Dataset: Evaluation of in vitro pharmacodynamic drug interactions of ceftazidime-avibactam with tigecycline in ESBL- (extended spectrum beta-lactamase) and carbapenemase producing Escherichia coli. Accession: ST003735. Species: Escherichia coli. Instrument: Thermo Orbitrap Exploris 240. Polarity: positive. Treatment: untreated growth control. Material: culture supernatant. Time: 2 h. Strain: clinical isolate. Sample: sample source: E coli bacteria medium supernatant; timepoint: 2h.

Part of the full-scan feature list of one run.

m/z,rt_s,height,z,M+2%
74.060,233,7.7e5,-,-
427.205,234,6.2e5,-,-
303.191,234,5.8e5,-,-
160.133,236,3.3e6,1,-
348.195,236,8.5e5,-,-
628.410,236,5.9e5,-,-
426.202,237,2.0e6,-,-
639.405,237,7.2e5,-,-
131.118,238,2.9e6,1,-
779.512,238,8.2e5,1,-
120.081,239,2.3e6,-,-
542.354,239,2.1e6,-,-
380.218,240,6.0e5,-,-
442.265,241,1.6e6,-,-
104.070,241,1.3e6,-,-
348.195,242,1.4e6,1,-
70.064,243,3.5e6,-,-
213.123,244,1.4e6,-,-
120.081,245,3.3e6,-,-
532.310,245,1.3e6,-,-
738.475,246,2.8e6,1,-
576.341,246,1.5e6,1,-
454.265,246,8.6e5,-,-
70.065,246,7.3e6,-,-
512.334,246,8.3e5,-,-
340.169,246,7.3e5,-,-
144.102,246,6.4e5,-,-
257.180,247,5.7e5,-,-
327.210,248,3.8e6,-,-
392.192,248,6.4e5,-,-
339.166,249,3.6e6,-,-
751.506,249,1.6e6,1,-
548.284,249,1.1e6,1,-
159.113,249,6.5e5,-,-
70.064,250,7.1e6,-,-
229.172,250,1.6e6,-,-
416.258,250,6.1e5,-,-
120.081,251,3.9e6,-,-
229.172,251,8.9e5,-,-
298.176,251,6.1e5,-,-
229.133,253,1.3e6,-,-
230.166,253,1.2e6,-,-
244.192,253,1.0e6,-,-
132.105,253,7.4e5,-,-
229.188,253,6.4e5,-,-
72.081,254,3.3e6,-,-
554.354,254,9.3e5,-,-
120.081,255,5.9e6,-,-
416.215,255,1.6e6,-,-
656.365,255,1.3e6,1,-
229.062,255,1.3e6,-,-
561.300,255,8.5e5,-,-
591.352,255,6.4e5,-,-
296.179,255,6.1e5,-,-
231.158,256,7.2e6,-,-
635.411,256,4.4e6,1,15
467.297,256,1.2e6,-,-
558.313,256,8.6e5,-,-
414.234,256,6.3e5,-,-
229.201,257,2.9e6,-,-
229.140,257,2.3e6,-,-
583.392,257,1.4e6,-,-
669.396,257,9.3e5,-,-
602.375,257,6.9e5,-,-
725.443,257,6.7e5,-,-
612.381,257,6.2e5,-,-
74.071,258,6.2e6,-,-
229.107,258,3.9e6,1,-
587.387,258,2.2e6,1,-
267.110,258,1.1e6,-,-
132.098,258,6.8e5,-,-
270.181,259,1.1e6,-,-
543.360,259,9.8e5,-,-
120.081,259,6.0e6,-,-
396.239,259,7.3e5,-,-
457.301,260,4.6e6,-,-
251.136,260,2.3e6,-,-
183.149,260,2.3e6,-,-
432.189,260,1.3e6,-,-
578.321,260,1.2e6,-,-
574.380,260,7.7e5,-,-
229.166,261,4.9e6,1,-
607.381,261,1.2e6,-,-
536.305,261,1.1e6,-,-
539.318,262,6.2e6,1,-
229.168,262,3.0e6,1,-
229.138,262,2.2e6,-,-
229.172,262,2.0e6,-,-
701.443,262,9.5e5,-,-
531.358,262,8.1e5,-,-
611.375,262,6.1e5,-,-
181.097,263,1.3e6,-,-
229.180,263,1.2e6,-,-
228.417,264,1.4e6,-,-
562.326,264,1.1e6,-,-
458.305,264,1.0e6,-,-
743.473,264,1.0e6,-,-
230.148,264,6.2e5,-,-
698.443,265,2.5e6,1,-
346.233,265,1.1e6,-,-
230.206,265,5.8e5,-,-
471.301,266,3.5e6,1,-
225.160,267,4.1e6,-,-
742.469,267,1.9e6,-,-
221.092,267,1.6e6,-,-
334.179,267,1.4e6,-,-
543.386,267,6.7e5,-,-
192.102,268,7.6e5,-,-
417.216,269,2.5e6,1,-
711.475,269,1.6e6,1,-
212.074,269,1.5e6,-,-
714.474,269,7.5e5,-,-
214.086,270,2.0e6,-,-
559.380,270,1.5e6,-,-
358.208,270,1.5e6,-,-
508.252,270,1.2e6,-,-
297.155,270,7.4e5,-,-
226.163,270,6.1e5,-,-
392.218,271,2.4e6,1,-
243.183,271,1.7e6,-,-
158.096,271,1.6e6,-,-
755.501,271,1.3e6,1,-
552.278,271,9.8e5,-,-
591.353,271,8.5e5,1,-
664.431,271,7.8e5,-,-
492.279,271,7.0e5,-,-
599.339,271,5.8e5,-,-
244.193,271,8.9e5,-,-
201.123,272,4.8e6,1,-
173.128,272,4.3e6,1,-
620.364,272,6.9e5,-,-
166.080,273,1.4e6,-,-
433.244,273,1.1e6,-,-
473.296,274,4.1e6,1,-
72.081,274,2.6e6,-,-
663.427,274,2.4e6,-,-
297.126,274,7.8e5,-,-
171.113,275,6.1e5,-,-
229.147,276,3.3e6,-,-
626.375,276,3.2e6,1,-
103.054,276,2.2e6,-,-
530.354,276,2.0e6,-,-
167.083,276,1.1e6,-,-
732.427,276,7.2e5,1,-
685.409,276,7.1e5,-,-
505.276,276,6.1e5,-,-
423.260,277,3.5e6,1,-
287.171,277,2.7e6,-,-
302.207,277,2.1e6,-,-
130.097,277,9.1e5,-,-
136.074,277,8.9e5,-,-
654.348,277,5.8e5,-,-
546.349,278,2.9e6,-,-
589.322,278,1.8e6,1,-
136.076,278,1.4e6,-,-
100.076,278,1.2e6,-,-
166.079,278,7.8e5,-,-
554.317,278,7.0e5,-,-
471.281,278,6.0e5,-,-
209.128,278,5.7e5,-,-
511.287,278,5.7e5,-,-
311.102,279,7.0e6,1,-
72.081,279,2.4e6,-,-
120.065,279,1.8e6,-,-
564.338,279,1.7e6,1,-
136.075,279,1.2e6,-,-
666.333,279,9.2e5,-,-
296.162,279,8.1e5,-,-
354.213,279,7.6e5,-,-
523.312,280,4.9e6,1,-
103.054,280,3.6e6,-,-
134.117,280,1.7e6,-,-
452.250,280,6.9e5,-,-
278.138,280,6.5e5,-,-
442.265,280,5.8e5,-,-
566.271,280,5.8e5,-,-
354.199,281,4.7e6,-,-
166.081,281,3.5e6,-,-
229.148,281,2.5e6,-,-
557.296,281,2.5e6,1,-
207.087,281,1.2e6,-,-
178.086,281,1.1e6,-,-
471.292,281,1.0e6,-,-
547.352,281,8.6e5,-,-
333.121,281,8.5e5,-,-
305.303,281,7.5e5,-,-
358.161,281,6.5e5,-,-
305.160,281,6.2e5,-,-
264.132,281,6.0e5,-,-
166.093,282,1.3e6,-,-
166.056,282,1.2e6,-,-
104.053,282,8.2e5,-,-
557.365,282,7.2e5,-,-
614.271,282,6.7e5,-,-
187.144,283,4.1e6,-,-
562.370,283,1.6e6,-,-
538.258,283,1.1e6,-,-
167.092,283,8.9e5,-,-
120.077,283,8.3e5,-,-
443.249,283,8.0e5,-,-
